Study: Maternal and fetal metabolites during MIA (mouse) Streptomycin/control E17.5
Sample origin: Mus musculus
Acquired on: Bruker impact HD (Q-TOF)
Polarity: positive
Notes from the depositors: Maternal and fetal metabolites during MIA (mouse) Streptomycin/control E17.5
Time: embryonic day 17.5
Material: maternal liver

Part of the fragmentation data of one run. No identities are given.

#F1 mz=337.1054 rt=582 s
over 50% | 337.106
20 to 50% | 294.907, 335.152
5 to 20% | 125.021, 159.013, 188.911, 227.062, 228.895, 331.116, 335.253

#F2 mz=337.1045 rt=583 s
over 50% | 337.103
20 to 50% | 335.260
5 to 20% | 81.035, 115.030, 140.994, 169.014, 205.011, 278.080, 319.262, 335.152

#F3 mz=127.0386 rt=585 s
over 50% | 127.037
20 to 50% | 116.970
5 to 20% | 102.942, 117.960
up to 5% | 84.958

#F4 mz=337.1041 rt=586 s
over 50% | 337.104
20 to 50% | 140.984, 189.010, 335.156
5 to 20% | 149.010, 167.029, 186.992, 244.862, 248.892, 249.908

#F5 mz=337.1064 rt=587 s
over 50% | 337.106
5 to 20% | 93.057, 149.010, 201.005, 220.906, 229.035, 236.933, 292.950, 312.917, 335.164

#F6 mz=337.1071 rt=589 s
over 50% | 337.110
20 to 50% | 174.992, 335.149
5 to 20% | 190.896, 257.862, 266.944, 268.896, 294.944, 313.186, 334.138

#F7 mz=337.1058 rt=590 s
over 50% | 337.104
5 to 20% | 80.948, 141.060, 147.013, 162.905, 222.901, 255.891, 281.888, 290.865, 309.101

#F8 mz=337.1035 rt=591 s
over 50% | 337.106
5 to 20% | 218.926, 236.927, 243.049, 246.834, 256.900, 257.037, 312.904, 314.907, 330.934

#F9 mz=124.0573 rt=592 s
over 50% | 115.964
20 to 50% | 78.032, 81.055, 124.057

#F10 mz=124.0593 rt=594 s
over 50% | 115.964, 124.060
20 to 50% | 79.054, 80.049, 100.035, 116.974

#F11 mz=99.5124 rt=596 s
over 50% | 88.005, 97.007
20 to 50% | 88.022, 96.002

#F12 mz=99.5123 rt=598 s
over 50% | 97.010, 98.009
20 to 50% | 88.005, 88.021

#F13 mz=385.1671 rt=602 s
over 50% | 189.005, 385.171
20 to 50% | 169.016, 178.998, 183.033, 234.062, 237.043, 241.041, 256.070
5 to 20% | 215.026

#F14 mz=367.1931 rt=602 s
over 50% | 367.195
5 to 20% | 109.100, 213.141, 221.152, 234.887, 311.094, 325.246, 329.149, 365.103, 365.142

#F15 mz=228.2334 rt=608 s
over 50% | 228.235
5 to 20% | 97.099, 186.944
up to 5% | 84.081, 98.094, 115.965, 119.971, 137.962, 181.926, 186.979

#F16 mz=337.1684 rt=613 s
over 50% | 337.168
20 to 50% | 189.003, 203.022
5 to 20% | 143.002, 174.989, 185.015, 199.025, 210.925, 225.041, 227.061

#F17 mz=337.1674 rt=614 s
over 50% | 337.169
20 to 50% | 189.006
5 to 20% | 140.983, 157.015, 167.012, 174.991, 191.005, 207.065, 239.059, 294.907

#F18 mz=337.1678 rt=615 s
over 50% | 337.168
20 to 50% | 174.989, 189.005
5 to 20% | 130.995, 153.994, 154.994, 167.035, 171.029, 225.046, 335.148

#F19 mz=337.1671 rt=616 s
over 50% | 185.013, 337.169
20 to 50% | 143.000, 157.023, 158.063, 174.986, 191.004, 203.025, 211.036, 295.902

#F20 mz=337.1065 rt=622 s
over 50% | 337.105
20 to 50% | 294.919
5 to 20% | 132.987, 163.911, 188.916, 254.949, 293.057, 298.869, 312.109, 322.018

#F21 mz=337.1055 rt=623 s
over 50% | 337.103
20 to 50% | 220.884, 246.880
5 to 20% | 83.084, 251.861, 263.898, 294.907, 296.901, 329.894, 335.224

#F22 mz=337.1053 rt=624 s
over 50% | 337.101
5 to 20% | 115.036, 145.012, 231.877, 236.915, 246.868, 282.905, 296.902, 312.122, 312.836

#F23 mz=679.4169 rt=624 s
over 50% | 679.417
5 to 20% | 80.975, 133.065, 184.075, 199.152, 219.171, 353.277, 592.356, 600.185, 677.436

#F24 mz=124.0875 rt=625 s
over 50% | 124.089
5 to 20% | 101.950

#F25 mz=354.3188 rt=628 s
over 50% | 331.303, 354.315
20 to 50% | 77.004, 332.304, 349.320
5 to 20% | 107.053, 115.036, 119.074, 230.133, 352.030

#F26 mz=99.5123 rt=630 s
over 50% | 88.006, 97.009

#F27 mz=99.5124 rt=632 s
over 50% | 88.004, 97.009
20 to 50% | 89.002
5 to 20% | 74.934

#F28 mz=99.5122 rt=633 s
over 50% | 88.004, 97.009, 98.008
20 to 50% | 75.943
5 to 20% | 79.994

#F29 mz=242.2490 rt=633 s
over 50% | 242.249
5 to 20% | 84.087, 115.035, 116.974, 145.087, 166.987, 222.143, 224.237, 235.886
up to 5% | 211.889

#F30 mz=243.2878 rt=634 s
over 50% | 243.285
20 to 50% | 83.084, 85.098, 114.953, 178.948, 185.887, 198.113, 202.895, 202.961
5 to 20% | 212.109

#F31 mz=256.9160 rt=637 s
over 50% | 89.058, 103.074, 119.046, 149.010, 155.104, 171.991, 191.169, 210.877, 211.855, 251.909

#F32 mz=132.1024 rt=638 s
over 50% | 132.101
20 to 50% | 86.095, 109.019, 111.018, 112.019
5 to 20% | 79.994, 97.007, 115.962, 116.975, 121.965

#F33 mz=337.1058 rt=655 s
over 50% | 337.105
5 to 20% | 83.085, 99.859, 198.999, 237.916, 281.005, 294.906, 311.860, 321.317, 335.180

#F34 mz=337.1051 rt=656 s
over 50% | 337.107
5 to 20% | 152.074, 166.977, 230.858, 244.850, 294.202, 312.898, 313.929, 324.753, 335.227

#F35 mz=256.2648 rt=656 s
over 50% | 256.266
20 to 50% | 233.899, 251.918
5 to 20% | 95.016, 131.000, 176.997, 232.035, 235.908, 252.912, 253.902

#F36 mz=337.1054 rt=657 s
over 50% | 337.104
5 to 20% | 119.082, 123.121, 140.978, 150.060, 210.876, 266.947, 308.905, 312.914, 335.174

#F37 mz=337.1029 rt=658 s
over 50% | 337.103
5 to 20% | 103.074, 115.037, 121.100, 155.011, 164.156, 264.951, 266.274, 294.904, 312.893

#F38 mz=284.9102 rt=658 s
over 50% | 251.911, 271.139, 279.899, 283.275
20 to 50% | 228.894, 231.892, 233.906, 234.904, 238.860, 261.890

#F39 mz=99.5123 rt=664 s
over 50% | 97.009

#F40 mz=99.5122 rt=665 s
over 50% | 97.010, 98.003, 99.514
20 to 50% | 79.997, 91.504

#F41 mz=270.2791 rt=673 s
over 50% | 97.100, 186.948, 248.149, 251.206
20 to 50% | 188.946, 195.868, 251.242, 258.013

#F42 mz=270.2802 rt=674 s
over 50% | 270.279
5 to 20% | 98.981, 186.944, 246.985, 252.168, 268.260
up to 5% | 222.970

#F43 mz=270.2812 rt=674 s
over 50% | 270.280
5 to 20% | 135.005, 186.185, 186.950, 229.983, 239.920
up to 5% | 188.945, 204.955, 228.880, 245.134

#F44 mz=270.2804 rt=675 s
over 50% | 270.280
5 to 20% | 102.091, 123.005, 133.980, 137.100, 186.944, 189.122, 228.100, 244.771, 260.327

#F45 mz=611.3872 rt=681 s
over 50% | 611.389
5 to 20% | 87.044, 608.911, 609.419
up to 5% | 203.126, 461.860, 553.403, 575.373, 588.389, 603.454

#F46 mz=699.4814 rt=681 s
over 50% | 699.481
5 to 20% | 697.002
up to 5% | 117.090, 157.121, 175.122, 186.128, 302.206, 400.763, 487.346, 697.485

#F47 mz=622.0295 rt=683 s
over 50% | 622.031
5 to 20% | 245.941, 393.972, 475.997, 540.008, 619.372, 620.374
up to 5% | 125.991, 269.937, 290.932

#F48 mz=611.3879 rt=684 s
over 50% | 611.391
5 to 20% | 608.906
up to 5% | 145.067, 229.144, 271.853, 282.278, 309.281, 588.392, 588.895, 608.604

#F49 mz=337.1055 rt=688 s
over 50% | 337.102
5 to 20% | 111.123, 144.127, 219.139, 241.128, 278.895, 284.905, 288.869, 306.872, 334.907

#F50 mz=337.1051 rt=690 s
over 50% | 337.103
20 to 50% | 261.027, 298.311
5 to 20% | 82.945, 97.104, 138.903, 184.888, 216.875, 269.288, 279.272

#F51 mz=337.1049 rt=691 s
over 50% | 298.309, 337.103
20 to 50% | 299.313
5 to 20% | 114.087, 206.899, 224.898, 242.048, 270.982, 319.226, 335.215

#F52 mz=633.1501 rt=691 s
over 50% | 633.149
5 to 20% | 117.091, 223.067, 225.046, 299.063, 357.068, 371.106, 373.097
up to 5% | 87.044, 301.061

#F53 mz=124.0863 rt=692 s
over 50% | 124.088
5 to 20% | 102.954

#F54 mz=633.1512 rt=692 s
over 50% | 633.153
5 to 20% | 87.042, 88.049, 225.045, 321.142, 355.079, 357.071, 372.110, 373.096, 375.108

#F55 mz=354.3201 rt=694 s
over 50% | 331.305, 354.319
5 to 20% | 125.133, 132.092, 147.084, 238.857, 313.294, 332.302, 349.319, 350.322

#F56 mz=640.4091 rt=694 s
over 50% | 640.408
5 to 20% | 87.045, 637.925, 638.432
up to 5% | 357.143, 595.742, 617.410, 618.411, 637.141, 638.472

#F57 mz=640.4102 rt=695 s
over 50% | 640.408
5 to 20% | 87.043, 637.930, 638.431
up to 5% | 145.088, 310.160, 475.287, 495.684, 617.415, 617.912

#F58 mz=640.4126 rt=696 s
over 50% | 640.414
5 to 20% | 617.918, 637.929, 638.423
up to 5% | 117.090, 124.092, 138.054, 200.123, 203.133, 490.865

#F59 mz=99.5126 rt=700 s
over 50% | 88.005, 97.013, 99.514
20 to 50% | 90.506, 92.949, 97.511

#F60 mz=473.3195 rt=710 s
over 50% | 361.192, 473.316
20 to 50% | 249.067, 305.128
5 to 20% | 286.824, 306.135, 362.194, 417.254, 418.263, 471.335

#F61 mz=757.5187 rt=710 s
over 50% | 757.521
20 to 50% | 184.073
5 to 20% | 117.090, 175.135, 755.047, 755.533
up to 5% | 81.031, 214.143, 265.278, 670.436

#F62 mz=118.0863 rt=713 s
over 50% | 118.086
up to 5% | 76.936

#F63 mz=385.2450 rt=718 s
over 50% | 385.247
20 to 50% | 383.278
5 to 20% | 80.947, 238.240, 273.120, 338.339
up to 5% | 86.061, 150.139, 361.821, 383.355

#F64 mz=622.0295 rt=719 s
over 50% | 622.030
5 to 20% | 245.929, 247.934, 331.953, 540.008, 619.360
up to 5% | 415.968, 455.986, 477.974, 620.372

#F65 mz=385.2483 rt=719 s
over 50% | 385.246
20 to 50% | 383.279
5 to 20% | 119.975, 232.934, 233.029, 273.118, 274.125, 338.343, 341.363, 342.772

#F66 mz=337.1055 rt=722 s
over 50% | 337.102
5 to 20% | 216.082, 226.035, 246.873, 250.901, 262.885, 298.311, 313.875, 322.296, 324.244

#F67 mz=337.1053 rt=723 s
over 50% | 337.102
20 to 50% | 80.949, 135.117, 295.191, 301.072, 322.313
5 to 20% | 219.142, 294.879, 298.927, 312.838

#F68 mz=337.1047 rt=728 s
over 50% | 294.031, 335.220, 337.109
20 to 50% | 85.099, 111.114, 194.865, 221.155, 238.874, 298.315, 303.159

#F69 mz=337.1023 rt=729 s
over 50% | 337.102
20 to 50% | 294.910
5 to 20% | 109.105, 111.113, 142.123, 296.898, 312.929, 314.911, 325.753, 335.224

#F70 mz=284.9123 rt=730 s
over 50% | 233.905, 261.896
20 to 50% | 212.868, 220.878, 234.896, 241.132, 242.293, 243.881, 283.128, 283.308

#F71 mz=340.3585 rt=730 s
over 50% | 340.357
20 to 50% | 338.351
5 to 20% | 88.079, 110.103, 125.098, 140.068, 209.218, 256.908, 299.149, 338.258

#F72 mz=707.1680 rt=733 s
over 50% | 707.168
20 to 50% | 87.043, 705.462
5 to 20% | 117.091, 175.131, 203.122, 233.178, 301.061, 355.072, 371.104

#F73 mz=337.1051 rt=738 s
over 50% | 337.106
5 to 20% | 95.086, 173.077, 246.025, 246.926, 254.282, 256.915, 282.928, 312.850, 315.749

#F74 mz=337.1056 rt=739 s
over 50% | 337.104
5 to 20% | 82.939, 121.102, 151.074, 184.832, 258.885, 270.870, 282.908, 319.245, 327.254

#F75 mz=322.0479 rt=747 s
over 50% | 308.033, 322.049
20 to 50% | 278.021
5 to 20% | 174.967, 178.086, 184.888, 194.875, 230.000, 255.008, 299.881

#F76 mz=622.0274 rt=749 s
over 50% | 622.031
5 to 20% | 619.362
up to 5% | 87.045, 101.096, 243.939, 329.962, 331.931, 475.990, 607.099, 620.380

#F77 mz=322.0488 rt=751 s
over 50% | 308.034, 322.048
20 to 50% | 246.000, 260.014
5 to 20% | 230.983, 273.975, 278.016, 279.022, 305.279, 320.154

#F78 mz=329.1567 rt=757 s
over 50% | 329.159
20 to 50% | 281.899
5 to 20% | 194.905, 234.871, 241.056, 264.888, 286.882, 286.900, 321.988, 327.209

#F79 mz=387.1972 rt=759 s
over 50% | 387.200
20 to 50% | 385.252
5 to 20% | 80.948, 127.099, 132.993, 218.926, 230.983, 339.350, 348.978, 385.289

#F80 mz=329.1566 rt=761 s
over 50% | 329.161
5 to 20% | 96.903, 134.995, 213.076, 244.884, 245.080, 263.887, 297.096, 304.684, 305.702

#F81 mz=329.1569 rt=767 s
over 50% | 329.154
20 to 50% | 162.905
5 to 20% | 117.971, 121.976, 190.903, 212.882, 248.868, 263.890, 301.142, 302.043

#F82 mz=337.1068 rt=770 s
over 50% | 337.103
5 to 20% | 109.097, 138.913, 145.826, 190.903, 219.060, 242.842, 301.279, 321.168, 335.118

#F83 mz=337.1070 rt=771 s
over 50% | 337.108
20 to 50% | 184.888, 335.219
5 to 20% | 128.111, 135.006, 153.166, 198.991, 242.846, 294.973, 300.814

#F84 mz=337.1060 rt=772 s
over 50% | 337.106
5 to 20% | 80.948, 83.086, 131.998, 133.970, 220.025, 268.060, 291.210, 296.909, 306.877

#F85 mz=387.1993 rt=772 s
over 50% | 385.253, 387.197
5 to 20% | 80.949, 190.907, 230.211, 322.316, 330.978, 341.192, 385.024, 385.302

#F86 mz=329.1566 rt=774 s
over 50% | 329.157
20 to 50% | 115.966, 263.894, 281.910
5 to 20% | 90.981, 119.053, 199.036, 212.879, 253.906, 261.919

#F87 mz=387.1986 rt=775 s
over 50% | 387.203
20 to 50% | 385.257
5 to 20% | 216.922, 219.001, 220.868, 301.994, 339.350, 349.801, 385.206, 385.295

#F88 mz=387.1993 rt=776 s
over 50% | 387.200
20 to 50% | 385.282
5 to 20% | 80.943, 182.893, 339.335, 341.195, 342.771, 362.819, 385.064, 385.246

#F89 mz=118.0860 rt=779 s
over 50% | 118.086
up to 5% | 112.954

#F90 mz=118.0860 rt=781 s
over 50% | 118.086
up to 5% | 76.930

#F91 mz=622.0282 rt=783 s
over 50% | 622.029
20 to 50% | 619.366
5 to 20% | 267.940, 620.369
up to 5% | 87.045, 212.920, 226.955, 246.921, 247.932, 455.033

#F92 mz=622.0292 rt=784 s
over 50% | 622.031
5 to 20% | 191.956, 477.997, 540.018, 619.367
up to 5% | 247.932, 327.352, 483.882, 519.406, 618.402

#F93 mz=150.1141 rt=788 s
over 50% | 150.112
20 to 50% | 132.102
5 to 20% | 88.076, 93.069, 116.972, 124.965

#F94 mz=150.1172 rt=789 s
over 50% | 115.089, 132.101
20 to 50% | 90.978, 91.052, 106.084, 123.093, 135.107, 136.096, 142.966

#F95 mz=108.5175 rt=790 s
over 50% | 88.005, 97.947, 102.956
20 to 50% | 106.012

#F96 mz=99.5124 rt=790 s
over 50% | 97.010
20 to 50% | 74.942, 88.004, 98.009
5 to 20% | 94.944

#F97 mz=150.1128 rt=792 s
over 50% | 150.114
5 to 20% | 80.942, 91.053, 105.045, 132.102, 135.104
up to 5% | 134.094

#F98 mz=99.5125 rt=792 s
over 50% | 88.006, 97.011
20 to 50% | 78.031, 78.997

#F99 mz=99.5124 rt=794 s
over 50% | 97.010
20 to 50% | 88.002, 98.008
5 to 20% | 97.134

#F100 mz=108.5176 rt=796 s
over 50% | 98.013
20 to 50% | 106.014
5 to 20% | 88.006, 89.007, 96.004, 96.054, 97.980, 98.113, 107.017
